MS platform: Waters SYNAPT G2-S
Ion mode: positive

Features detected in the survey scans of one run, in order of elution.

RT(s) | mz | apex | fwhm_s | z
233 | 125.9723 | 2.6e2 | 149 | -
233 | 127.9681 | 2.5e2 | 36 | -
233 | 116.9624 | 2.3e2 | 49 | -
236 | 768.3628 | 8.9e2 | 15 | 2
236 | 317.1928 | 7.2e2 | 23 | -
236 | 135.9925 | 5.5e2 | 20 | -
236 | 196.8858 | 4.2e2 | 48 | -
236 | 288.8621 | 3.6e2 | 129 | -
236 | 156.9654 | 3.2e2 | 36 | -
236 | 192.9188 | 3.0e2 | 36 | -
236 | 280.0951 | 2.2e2 | 28 | -
241 | 140.9910 | 6.9e2 | 73 | -
241 | 159.9567 | 5.2e2 | 136 | -
241 | 222.9600 | 4.7e2 | 49 | -
241 | 156.0422 | 4.7e2 | 73 | -
241 | 273.8552 | 2.8e2 | 104 | -
241 | 288.9229 | 2.6e2 | 60 | -
241 | 160.9643 | 2.5e2 | 32 | -
241 | 149.0236 | 2.2e2 | 51 | -
241 | 218.8674 | 1.9e2 | 32 | -
244 | 435.2549 | 1.6e3 | 25 | -
244 | 269.9101 | 9.4e2 | 141 | -
244 | 291.8648 | 4.8e2 | 32 | -
244 | 258.8865 | 2.9e2 | 60 | -
244 | 173.9309 | 2.8e2 | 69 | -
244 | 375.8509 | 2.0e2 | 28 | -
249 | 141.9835 | 2.1e3 | 255 | -
249 | 215.8892 | 7.3e2 | 176 | -
249 | 243.8854 | 5.6e2 | 48 | -
249 | 192.9308 | 4.2e2 | 81 | -
249 | 282.2216 | 3.6e2 | 141 | -
249 | 358.9794 | 1.8e2 | 41 | -
252 | 218.9280 | 1.8e3 | 221 | 1
252 | 141.9587 | 1.5e3 | 185 | -
252 | 214.9174 | 6.0e2 | 113 | -
252 | 265.1419 | 4.7e2 | 56 | -
252 | 217.8597 | 3.8e2 | 169 | -
252 | 110.0090 | 2.5e2 | 36 | -
252 | 126.9605 | 2.5e2 | 28 | -
252 | 192.9390 | 2.5e2 | 51 | -
